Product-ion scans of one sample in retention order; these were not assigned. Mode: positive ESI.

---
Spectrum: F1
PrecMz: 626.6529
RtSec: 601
MZ: [623.0314,624.0332,541.0103,190.9006,625.0359,542.0148,478.9922,477.9846,476.0001,540.0016,559.0202,622.0234,394.9778,476.9978,456.9944,393.9770,191.9028,247.9330,289.9494]
y: [1000,833,177,171,95,92,89,71,56,53,50,49,46,41,33,31,30,29,28]

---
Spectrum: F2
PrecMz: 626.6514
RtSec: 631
MZ: [623.0325,624.0345,190.9010,541.0120,478.9930,625.0392,542.0086,477.9902,559.0212,622.0266,477.0009,457.0013,395.9713,331.9495,416.9703,394.9725,393.9664]
y: [1000,648,171,169,78,78,73,72,70,65,49,46,42,38,37,36,31]

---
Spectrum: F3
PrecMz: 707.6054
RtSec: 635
MZ: [707.6083,190.9036,705.5876]
y: [1000,72,28]

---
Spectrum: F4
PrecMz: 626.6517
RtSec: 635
MZ: [623.0306,624.0340,190.9010,541.0095,625.0320,542.0053,559.0204,478.9930,622.0316,191.9028]
y: [1000,598,179,173,81,66,56,53,52,40]

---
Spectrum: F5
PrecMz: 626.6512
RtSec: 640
MZ: [623.0330,624.0333,190.9021,541.0134,625.0336,191.9010,559.0167,622.0359,478.9903,475.9864]
y: [1000,856,204,146,130,81,70,70,65,56]

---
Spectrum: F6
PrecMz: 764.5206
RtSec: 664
MZ: [764.5248,226.9504,554.3703,438.2849,496.3310,525.3428,380.2440,409.2637,158.9613,467.3072,505.3276,216.9199]
y: [1000,71,62,62,60,51,49,48,46,44,43,42]

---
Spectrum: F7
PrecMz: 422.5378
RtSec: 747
MZ: [131.0012,149.0102,167.0210,264.8752,112.9912,164.9854,291.9375]
y: [1000,367,212,194,175,161,148]

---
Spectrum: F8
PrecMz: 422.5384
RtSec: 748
MZ: [131.0011,149.0123,112.9890,267.8948]
y: [1000,836,235,115]

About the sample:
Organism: Mus musculus
Mass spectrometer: maXis
Preparation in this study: Standard methanol extraction; Bruker maXis Impact, C18 reversed-phase UHPLC, positive-mode LC-MS/MS, 12 min gradient, 5 uL injection.
Study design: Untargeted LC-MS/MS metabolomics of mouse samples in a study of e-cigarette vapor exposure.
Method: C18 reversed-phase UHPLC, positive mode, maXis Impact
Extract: methanol
Project: SEED - - E-cig
Keywords: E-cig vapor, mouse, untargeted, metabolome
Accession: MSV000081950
